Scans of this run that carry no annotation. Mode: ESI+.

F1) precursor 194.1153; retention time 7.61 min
84.960	100
194.117	41
102.970	17
135.044	15
147.966	15
148.975	14
103.939	10
165.976	9
162.999	8
134.995	6
163.033	6
121.950	6
166.986	5
120.981	5
116.984	5
130.965	3
144.994	3

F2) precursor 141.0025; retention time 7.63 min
113.019	100
127.035	67
75.100	31
96.963	15
99.003	13
95.085	12
82.946	10
116.965	9
123.054	8
89.883	7

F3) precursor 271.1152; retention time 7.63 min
271.119	100
197.079	45
257.906	21
256.905	20
84.960	15
200.918	15
123.042	11
257.019	11
137.057	9
125.022	8
201.917	8
239.060	6
228.913	6
242.909	5
257.073	5
83.010	5
230.914	5
229.912	4
224.893	4
224.971	4
211.066	4
187.101	4
95.086	4
218.931	4
203.946	3
115.996	3

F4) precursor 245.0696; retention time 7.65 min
231.054	100
213.043	49
183.912	33
217.954	22
201.922	17
231.970	11
195.032	11
199.944	10
213.959	10
203.939	7
219.932	5
198.988	4
245.070	4
185.928	4
84.959	3
175.028	3
157.097	3

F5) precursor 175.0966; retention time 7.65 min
161.010	100
98.959	22
132.979	13
83.085	9
118.964	8
146.994	7
160.960	6
158.991	6
82.942	4
142.949	4
111.080	4
84.959	3
175.095	3
162.013	3
92.949	3

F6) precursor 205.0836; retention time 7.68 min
190.996	100
177.957	44
191.971	37
205.083	25
145.966	24
163.977	24
163.003	14
84.960	14
158.964	13
172.985	11
127.956	10
159.013	9
96.963	9
176.980	9
144.993	8
159.945	7
140.951	6
83.930	5
144.959	5
181.988	4
98.986	4
102.948	4
119.951	4
187.000	3
175.001	3

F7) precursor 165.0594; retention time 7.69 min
84.960	100
102.970	16
134.996	7
116.986	6
120.981	4
106.964	4
104.948	3

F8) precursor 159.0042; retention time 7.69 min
115.015	100
129.030	89
127.035	43
146.993	37
132.958	30
96.938	27
114.949	20
133.025	19
146.973	19
113.019	15
116.966	14
147.019	14
130.981	10
147.041	9
88.021	8
119.015	7
144.998	7
80.945	6
133.065	6
121.950	6
131.952	6
103.939	6
116.053	5
132.977	4
98.957	4
84.960	4
128.964	4
102.948	4

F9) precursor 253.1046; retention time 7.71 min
253.103	100
123.042	79
239.024	51
98.984	43
208.976	33
84.960	27
224.938	18
221.006	17
206.928	17
165.051	15
195.100	13
190.966	12
238.944	11
160.923	8
194.958	7
90.977	7
222.994	6
210.952	6
221.116	5
188.919	5
197.117	5
178.933	4
120.978	4

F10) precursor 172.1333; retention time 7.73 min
159.013	100
158.017	14
130.982	13
116.966	10
144.998	7
156.997	6
80.945	5

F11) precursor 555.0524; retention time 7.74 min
391.006	100
244.980	69
392.004	7
416.020	7

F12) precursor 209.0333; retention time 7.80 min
84.960	100
163.001	36
102.970	15
144.991	14
98.987	8
177.010	4
117.000	4
181.009	4
149.012	3
120.980	3

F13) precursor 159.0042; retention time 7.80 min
115.015	100
129.030	85
146.994	37
127.035	36
96.938	27
132.958	26
133.025	21
114.949	18
146.973	15
147.020	14
113.018	12
116.965	11
119.019	8
130.982	8
147.042	8
88.021	6
80.945	6
133.066	6
144.999	6
98.957	5
119.033	5
121.950	5
103.940	5
132.976	4
131.953	4
116.053	3
119.952	3
102.949	3

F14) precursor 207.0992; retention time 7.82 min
207.100	100
84.960	34
178.958	31
192.973	30
165.007	25
160.960	21
146.966	19
164.977	18
98.959	18
146.996	13
193.003	13
142.949	12
183.017	11
174.992	11
100.991	11
177.955	9
161.012	8
145.963	8
128.957	7
193.969	7
128.985	7
179.955	7
178.990	7
56.965	6
102.969	6
147.082	6
175.073	5
182.985	5

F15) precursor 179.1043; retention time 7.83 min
84.960	100
132.957	80
179.106	77
119.018	69
104.963	50
90.947	49
150.968	48
86.954	35
72.937	31
146.995	28
147.018	28
88.953	27
132.999	24
159.014	23
102.970	23
136.954	21
151.009	21
118.942	21
116.964	20
122.974	19
165.010	19
164.040	17
137.097	17
137.030	17
164.982	16
119.001	15
147.966	15
146.973	15

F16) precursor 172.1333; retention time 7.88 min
159.013	100
158.017	14
130.982	13
116.966	10
144.997	7
156.997	6
80.945	5
96.963	3

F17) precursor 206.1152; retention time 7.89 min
177.956	100
191.970	76
145.966	53
163.977	48
127.956	18
159.946	16
181.988	12
102.948	11
84.960	11
83.930	9
178.958	9
144.959	9
206.117	8
146.081	7
165.007	7
160.960	6
173.962	6
192.972	6
119.951	6
146.970	6
193.002	5
132.959	5
141.936	5
164.978	5
98.960	5
130.943	4
177.987	4
101.940	4

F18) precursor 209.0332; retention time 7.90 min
84.960	100
163.001	37
102.970	16
144.990	13
98.986	8
177.007	6
181.008	5
117.000	4
149.011	3
120.981	3

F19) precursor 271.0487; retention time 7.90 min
197.012	100
179.001	34
225.008	27
215.021	24
105.033	19
84.960	17
225.993	12
243.014	11
160.991	10
257.902	10
256.906	10
200.916	8
211.026	7
197.079	7
201.916	5
244.002	4
224.965	4
155.070	3
228.911	3
229.914	3

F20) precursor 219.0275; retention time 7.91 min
205.011	100
190.995	16
187.000	16
175.001	15
84.959	4
156.991	4
172.950	4
172.986	4
203.143	3
189.016	3

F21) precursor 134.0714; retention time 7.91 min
84.960	100
102.970	16
134.071	11
88.076	5
120.981	4

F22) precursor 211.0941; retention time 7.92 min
211.091	100
197.013	48
150.969	25
84.960	20
123.042	18
132.904	15
179.030	14
132.958	14
80.948	14
164.950	13
104.963	13
193.126	9
178.999	8
86.955	7
123.080	7
105.033	7
165.091	7
151.034	6
109.100	6

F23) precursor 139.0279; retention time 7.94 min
74.096	100
88.952	50
84.960	35
125.039	27
111.023	24
114.089	17
102.970	9
106.962	8
96.078	7
121.039	5
90.952	5
93.069	5
97.065	4
112.966	4
88.990	3

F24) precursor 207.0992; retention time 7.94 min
207.100	100
84.960	61
178.956	50
165.008	40
192.973	37
160.959	30
164.978	28
98.959	28
146.968	26
193.003	21
146.996	19
100.991	18
183.018	15
142.950	13
175.029	12
147.967	10
128.957	10
177.957	10
102.970	9
119.000	9
163.977	9
128.987	8
161.012	8
149.060	8
175.071	8
174.995	7
179.954	7
189.049	7

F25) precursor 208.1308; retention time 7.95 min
84.960	100
208.131	78
163.001	34
144.990	14
102.970	14
98.987	6
117.000	5
177.008	5
181.005	4
149.011	3
120.981	3

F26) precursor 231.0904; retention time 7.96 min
217.075	100
199.062	37
217.031	32
198.986	27
203.018	19
199.022	11
84.959	10
183.912	10
184.968	8
187.022	8
185.008	7
201.922	6
218.077	5
56.965	5
217.953	5
169.010	4
168.974	4
173.005	4
213.041	4
105.034	4
174.127	3
171.010	3
202.954	3

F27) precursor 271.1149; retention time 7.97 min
271.113	100
257.902	17
84.959	13
256.903	13
200.917	12
201.916	7
197.012	6
228.912	6
239.059	5
105.033	5
179.000	4
257.074	4
230.905	4
242.910	4
257.844	4
197.080	3
123.043	3
102.971	3
76.038	3
80.947	3
60.032	3

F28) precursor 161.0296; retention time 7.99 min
115.014	100
129.030	95
159.013	51
127.035	42
146.994	38
132.958	29
96.937	27
133.025	21
146.974	19
114.948	18
113.019	15
116.966	13
147.020	12
130.981	10
147.042	9
133.064	8
119.019	7
103.940	7
121.950	7
88.022	7
119.951	5
144.998	5
80.945	5
132.977	5
84.960	5
119.033	4
131.953	4
97.005	4

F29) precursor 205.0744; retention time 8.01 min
165.043	100
164.040	36
166.035	14
177.956	3

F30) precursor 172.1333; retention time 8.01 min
159.013	100
158.017	14
130.982	13
116.966	10
144.997	8
156.997	6
80.945	5
96.963	3

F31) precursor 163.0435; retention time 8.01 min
104.963	100
88.968	65
132.958	38
119.019	35
74.953	25
101.008	20
150.969	19
118.943	18
72.937	17
90.948	16
86.953	16
56.942	13
122.974	9
100.932	8
68.982	8
102.948	7
86.992	4
88.932	4
137.030	3

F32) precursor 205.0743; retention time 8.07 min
165.043	100
164.040	40
166.035	16
191.971	4
145.966	3

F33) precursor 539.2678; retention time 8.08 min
539.268	100
481.262	19
59.915	3
482.264	2
59.922	1
416.703	1
60.027	1

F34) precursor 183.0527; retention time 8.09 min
88.953	100
106.963	33
84.960	12
138.989	12
152.969	11
120.979	9
104.948	9
124.974	7
121.101	4
139.111	4
134.997	3
107.086	3

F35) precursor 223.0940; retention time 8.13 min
223.090	100
84.960	42
177.965	39
163.976	21
145.965	20
162.999	15
149.962	14
195.978	13
127.956	12
90.948	11
163.029	10
149.024	10
208.958	9
191.025	9
105.935	9
104.951	7
177.990	7
167.972	7
159.984	7
191.982	6
181.989	6
123.946	5
83.930	5
102.970	5
144.993	4
113.069	3
55.935	3
93.071	3

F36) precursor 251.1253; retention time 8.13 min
206.980	100
251.128	72
236.990	71
218.980	37
188.970	35
98.984	18
192.964	13
205.014	13
220.995	10
222.978	9
174.955	9
204.966	8
207.977	8
237.993	6
84.960	4
176.969	4
189.971	3
207.025	3
219.981	3

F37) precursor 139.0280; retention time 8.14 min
74.096	100
88.952	47
84.960	36
125.039	26
111.023	20
114.088	19
106.963	11
102.970	8
96.078	8
90.952	6
97.064	5
121.040	5
56.965	4
93.013	4

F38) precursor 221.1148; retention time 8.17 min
221.114	100
90.977	80
84.959	26
106.086	21
207.010	14
175.027	7
189.042	6
192.998	4
189.007	4
192.985	4
206.931	4
188.968	4
174.995	4
205.081	4
160.926	3
99.929	3

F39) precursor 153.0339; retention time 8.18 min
84.960	100
88.953	36
111.023	15
102.970	11
125.039	10
106.963	9
70.980	7
104.948	6
56.965	5
139.017	5
116.986	4
120.980	3
93.013	3

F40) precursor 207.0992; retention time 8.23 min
207.101	100
166.035	16
84.959	11
178.957	10
98.960	7
160.962	7
192.974	7
165.008	6
146.968	6
164.979	5
193.003	5
142.949	4
146.997	4
100.991	3
174.995	2
183.019	2
177.958	2
165.044	2
161.013	2
190.035	2
56.965	2
145.962	2
128.957	2
193.972	2
128.986	2
178.989	2
165.981	1
103.948	1

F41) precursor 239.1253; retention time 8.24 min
239.129	100
211.065	26
224.972	24
84.959	15
207.099	13
194.961	11
165.089	7
221.117	6
181.917	5
90.976	5
206.960	5
192.995	4
123.041	4
89.059	4
208.974	4
56.965	4
210.955	4
224.924	3
229.074	3
155.039	3
200.025	3
212.068	3

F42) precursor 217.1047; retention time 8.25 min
217.106	100
203.017	69
185.006	21
189.000	18
202.965	12
173.005	10
199.022	6
80.948	5
170.991	5
84.959	5
186.969	5
154.995	4
187.020	4
203.060	3
158.991	3
204.019	3
175.903	3
157.020	3
173.082	2
170.960	2
169.010	2
185.058	2

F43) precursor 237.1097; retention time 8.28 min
237.108	100
222.974	98
192.964	68
123.041	51
204.963	30
206.979	23
208.960	19
190.995	18
174.953	18
205.011	12
223.975	9
218.979	8
84.959	8
190.948	7
188.968	7
163.000	6
90.976	6
193.963	4
165.052	4
178.947	3
205.960	3
209.958	3

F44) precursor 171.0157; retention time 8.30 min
157.018	100
158.017	45
88.952	23
128.986	14
114.971	10
89.071	10
112.966	9
143.002	8
155.002	6
78.950	6
129.986	6
72.044	5
115.970	4
106.964	3
144.001	3

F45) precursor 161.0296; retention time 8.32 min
115.014	100
129.030	90
159.013	47
127.034	40
146.993	30
132.958	27
96.938	24
133.025	19
114.948	18
146.973	16
147.019	13
113.019	13
116.966	11
119.019	9
130.981	8
103.939	7
147.041	7
133.065	7
88.022	7
144.998	6
80.945	5
105.070	5
121.950	4
97.004	4
102.948	4
118.957	4
98.957	4
116.053	4

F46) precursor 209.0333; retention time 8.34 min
84.960	100
163.000	34
177.089	15
144.991	14
102.970	12
98.987	7
181.010	5
177.011	4
117.000	3
149.012	3

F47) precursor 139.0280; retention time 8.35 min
74.096	100
88.953	45
125.039	32
84.960	28
111.023	23
114.088	19
106.963	9
96.078	7
102.970	6
90.953	5
97.064	5
93.012	4
74.931	4
56.965	3
124.973	3
104.947	3

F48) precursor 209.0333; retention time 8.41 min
84.960	100
163.001	35
102.970	14
144.991	13
98.987	8
177.088	5
177.012	4
181.009	4
120.981	4
117.000	4
149.012	3

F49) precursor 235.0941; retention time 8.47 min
235.092	100
207.054	34
189.044	13
163.028	13
220.983	6
119.001	5
100.990	5
84.959	4
145.017	3
190.969	3
179.106	3
181.037	3
221.980	2
191.968	2
189.010	2
202.980	2
208.055	2
220.904	2
56.965	1
203.060	1
123.048	1
206.966	1
57.070	1
203.966	1
221.030	1
90.976	1

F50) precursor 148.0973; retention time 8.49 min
84.960	100
102.970	16
120.981	4
88.076	3

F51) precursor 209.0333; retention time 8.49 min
84.960	100
163.000	35
102.970	15
144.991	14
98.986	8
177.010	5
181.009	4
117.000	4
120.981	4
149.012	3

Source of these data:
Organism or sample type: Mus musculus
Acquired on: Q Exactive HF
Study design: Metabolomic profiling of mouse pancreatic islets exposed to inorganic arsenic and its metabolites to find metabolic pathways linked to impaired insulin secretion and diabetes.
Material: pancreatic islets
Project: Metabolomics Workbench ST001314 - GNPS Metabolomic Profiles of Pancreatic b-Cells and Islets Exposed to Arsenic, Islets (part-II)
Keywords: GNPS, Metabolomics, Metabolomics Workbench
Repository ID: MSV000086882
